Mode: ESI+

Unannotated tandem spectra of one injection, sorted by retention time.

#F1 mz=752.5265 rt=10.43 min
99.081 553
267.176 380
380.245 486
389.252 447
402.256 447
431.275 424
438.285 424
447.293 480
460.305 435
467.311 843
489.314 558
525.349 352
547.364 519
596.903 413
621.420 402
679.462 368
726.503 441
735.502 430
749.510 837
749.837 804
750.171 999
750.503 452

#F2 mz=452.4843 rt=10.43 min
98.981 18
123.039 18
145.960 20
173.079 29
193.081 26
200.202 112
221.105 29
225.054 17
228.230 91
229.233 20
251.105 18
253.030 25
256.262 34
257.242 17
267.157 26
316.129 31
383.004 19
385.080 18
389.258 19
391.162 21
433.231 19
452.482 999

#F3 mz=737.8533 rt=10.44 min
215.145 366
227.821 316
244.167 320
286.191 233
305.870 241
371.256 212
379.234 221
389.249 304
408.255 225
409.271 250
437.284 221
438.292 300
447.296 316
467.315 225
495.824 204
525.355 266
727.988 208
734.830 999
735.164 599
735.496 799
735.831 375
736.168 354

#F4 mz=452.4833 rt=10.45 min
131.065 26
135.003 48
169.022 25
179.104 23
195.086 26
201.211 22
228.235 129
229.231 22
248.986 33
256.265 25
263.157 32
278.989 32
284.184 27
393.265 39
397.150 26
408.424 28
412.012 27
438.430 28
450.274 29
450.391 33
450.982 23
452.484 999

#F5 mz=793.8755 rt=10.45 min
525.854 46
554.364 48
563.379 47
612.427 40
667.816 40
768.516 43
774.187 145
774.523 200
774.873 92
775.186 50
775.527 63
789.330 38
789.541 149
789.867 272
790.213 78
790.541 90
790.869 81
791.547 38
791.888 45
791.977 47
792.225 99
793.877 999

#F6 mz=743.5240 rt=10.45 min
87.044 158
115.073 121
117.100 109
137.105 111
215.150 136
233.175 193
447.298 166
505.336 125
679.465 130
692.962 115
725.487 177
725.827 230
726.165 189
737.500 132
740.021 109
740.168 518
740.239 212
740.505 999
740.843 503
741.173 341
741.509 230
743.520 197

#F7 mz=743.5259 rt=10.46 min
99.081 211
117.086 122
157.107 116
233.174 145
237.169 107
273.191 257
305.206 150
679.480 148
725.500 318
725.832 175
726.153 120
737.503 145
739.555 133
739.998 171
740.170 699
740.236 192
740.507 999
740.761 129
740.834 402
741.170 291
741.506 116
743.535 209

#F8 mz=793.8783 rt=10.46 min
99.083 34
108.086 44
175.128 51
273.186 41
325.220 37
332.214 33
336.973 35
409.267 71
751.007 47
774.186 68
774.526 130
774.886 48
786.554 36
789.545 63
789.873 144
790.208 109
790.555 48
790.890 53
791.223 37
791.544 40
791.885 95
793.875 999

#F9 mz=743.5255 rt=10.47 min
115.076 302
117.092 364
175.134 252
233.170 277
244.168 221
305.870 271
447.306 286
467.818 261
496.324 215
506.332 237
554.376 283
563.380 255
740.011 383
740.172 495
740.238 209
740.505 999
740.746 358
740.838 722
741.175 352
741.502 218
743.519 809

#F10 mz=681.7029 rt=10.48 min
147.128 91
157.096 94
271.130 121
283.116 97
358.213 97
403.245 88
409.244 153
416.926 109
447.502 91
490.385 91
552.875 94
565.357 103
678.105 97
678.442 250
678.488 195
679.101 100
679.462 127
679.975 256
681.708 999

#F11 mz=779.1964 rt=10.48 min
159.138 68
367.214 68
440.812 68
687.714 76
725.488 123
725.835 193
726.168 105
726.499 66
759.520 451
759.852 473
760.185 268
760.523 166
774.215 79
774.539 88
774.864 424
775.199 999
775.527 606
775.865 342
776.050 98
776.877 77
777.545 120
779.193 548

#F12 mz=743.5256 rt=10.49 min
206.135 303
267.174 208
305.874 280
325.220 303
344.898 202
447.284 195
505.334 355
563.378 342
621.414 355
679.456 192
725.502 426
735.434 185
738.505 257
740.062 244
740.172 576
740.502 921
740.765 211
740.841 999
740.972 185
741.377 202
741.495 228
743.522 378

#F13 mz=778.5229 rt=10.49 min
551.710 35
612.914 21
725.486 45
725.823 32
759.519 97
759.862 83
760.192 98
760.537 25
774.015 25
774.132 27
774.196 138
774.528 999
774.863 840
775.058 28
775.203 399
775.530 204
775.873 88
776.058 21
776.157 27
776.199 26
776.555 34
778.525 194

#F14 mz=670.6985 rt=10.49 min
99.081 115
117.094 191
157.104 252
175.134 188
224.132 119
253.102 112
283.194 112
359.225 123
367.235 144
413.280 119
438.781 159
475.303 123
547.153 133
635.773 115
648.686 159
666.958 180
667.073 177
667.190 151
667.472 328
667.552 234
667.990 191
670.697 999

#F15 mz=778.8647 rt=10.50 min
409.260 40
450.232 40
725.503 90
725.821 43
745.176 63
745.510 43
759.516 106
759.606 53
759.857 170
760.190 79
760.526 81
760.859 85
774.529 234
774.864 999
775.196 496
775.542 232
775.864 54
776.049 53
776.550 63
776.862 45
777.193 44
778.869 434

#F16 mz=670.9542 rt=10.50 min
233.123 114
333.404 167
333.957 185
337.208 141
381.245 119
402.274 141
404.315 150
408.258 141
410.254 145
425.765 150
489.313 163
489.383 119
511.475 216
517.322 251
609.396 176
667.213 159
667.446 167
667.533 194
668.122 308
668.444 194
668.534 224
670.954 999

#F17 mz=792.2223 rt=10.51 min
83.088 150
186.122 153
224.177 134
282.193 140
403.227 153
431.271 144
506.347 131
552.836 153
563.373 131
678.448 131
745.192 316
746.861 134
751.310 156
788.198 361
788.534 290
788.868 862
789.203 999
789.535 830
789.870 335
790.099 185
790.558 153
792.232 527
